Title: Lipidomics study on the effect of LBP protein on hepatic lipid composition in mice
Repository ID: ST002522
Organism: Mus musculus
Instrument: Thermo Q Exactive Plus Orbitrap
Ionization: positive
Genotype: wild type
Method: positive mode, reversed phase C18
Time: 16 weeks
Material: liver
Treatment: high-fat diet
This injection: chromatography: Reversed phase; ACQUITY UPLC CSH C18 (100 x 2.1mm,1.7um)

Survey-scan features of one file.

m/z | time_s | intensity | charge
255.233 | 573 | 3.6e5 | -
884.514 | 573 | 3.4e5 | -
201.645 | 573 | 2.7e5 | -
201.891 | 573 | 2.7e5 | -
201.895 | 573 | 2.4e5 | -
830.526 | 573 | 2.4e5 | -
518.408 | 573 | 2.4e5 | -
812.506 | 573 | 2.1e5 | -
612.559 | 573 | 1.9e5 | -
283.192 | 573 | 1.9e5 | -
227.201 | 573 | 1.7e5 | -
253.254 | 573 | 1.6e5 | -
770.513 | 574 | 8.6e5 | -
864.527 | 574 | 4.0e5 | -
891.545 | 574 | 4.0e5 | 1
384.336 | 574 | 2.3e5 | -
284.296 | 574 | 1.5e5 | -
856.586 | 575 | 1.6e6 | 1
760.489 | 575 | 1.1e6 | 1
877.807 | 575 | 7.1e5 | 1
874.789 | 575 | 6.6e5 | -
820.079 | 575 | 4.1e5 | -
872.557 | 575 | 3.4e5 | -
338.343 | 575 | 3.1e5 | -
792.554 | 577 | 7.2e5 | 1
918.610 | 577 | 6.6e5 | 1
853.808 | 577 | 4.2e5 | -
641.554 | 577 | 3.8e5 | -
902.818 | 577 | 3.7e5 | 1
904.835 | 577 | 3.3e5 | -
887.564 | 577 | 2.9e5 | -
923.566 | 577 | 2.9e5 | 1
365.107 | 577 | 2.9e5 | -
298.247 | 577 | 1.4e5 | -
267.233 | 577 | 1.2e5 | -
778.542 | 578 | 2.5e6 | 1
848.560 | 578 | 8.8e5 | 1
900.573 | 578 | 4.9e5 | 1
202.648 | 578 | 4.4e5 | -
800.523 | 578 | 4.2e5 | -
886.559 | 578 | 3.1e5 | -
1454.876 | 578 | 2.5e5 | 1
202.654 | 578 | 2.2e5 | -
1476.858 | 578 | 2.1e5 | -
202.899 | 578 | 2.1e5 | -
858.764 | 578 | 1.9e5 | -
821.583 | 578 | 1.8e5 | -
283.228 | 578 | 1.2e5 | -
516.392 | 578 | 1.0e5 | -
228.233 | 578 | 9.7e4 | -
838.563 | 579 | 1.5e6 | 1
794.570 | 579 | 1.4e6 | -
822.604 | 579 | 1.1e6 | 1
1450.845 | 579 | 1.1e6 | 1
774.547 | 579 | 1.1e6 | -
1428.863 | 579 | 1.1e6 | 1
601.522 | 579 | 3.9e5 | -
1445.890 | 579 | 3.8e5 | 1
776.557 | 579 | 1.5e5 | -
855.640 | 579 | 1.5e5 | -
237.149 | 579 | 1.3e5 | -
243.160 | 579 | 1.2e5 | -
786.506 | 581 | 1.7e6 | 1
1484.075 | 581 | 4.2e5 | 1
780.496 | 581 | 4.0e5 | -
854.492 | 581 | 3.4e5 | 1
860.546 | 581 | 2.9e5 | -
848.477 | 581 | 2.4e5 | -
844.585 | 581 | 2.1e5 | -
635.468 | 581 | 1.9e5 | -
747.910 | 581 | 1.7e5 | 2
885.791 | 581 | 1.7e5 | -
843.662 | 581 | 1.7e5 | -
884.473 | 581 | 1.6e5 | -
556.532 | 581 | 1.1e5 | -
754.623 | 581 | 9.9e4 | -
814.563 | 582 | 1.5e6 | 1
480.553 | 582 | 7.0e5 | 1
611.468 | 582 | 2.3e5 | -
436.344 | 582 | 1.8e5 | -
718.578 | 582 | 1.7e5 | -
922.482 | 582 | 1.2e5 | -
711.500 | 583 | 1.7e6 | 1
706.544 | 583 | 1.2e6 | 1
727.474 | 583 | 6.4e5 | 1
546.488 | 583 | 5.5e5 | -
524.506 | 583 | 3.2e5 | 1
734.576 | 583 | 2.8e5 | -
506.496 | 583 | 2.3e5 | -
291.197 | 583 | 1.5e5 | -
570.460 | 583 | 9.8e4 | -
790.576 | 585 | 7.8e5 | 1
288.923 | 585 | 4.0e5 | -
881.761 | 585 | 3.7e5 | 1
879.745 | 585 | 2.6e5 | 1
220.936 | 585 | 1.8e5 | -
829.729 | 585 | 1.8e5 | 1
858.528 | 585 | 1.7e5 | 1
897.734 | 585 | 1.7e5 | -
413.268 | 585 | 1.6e5 | -
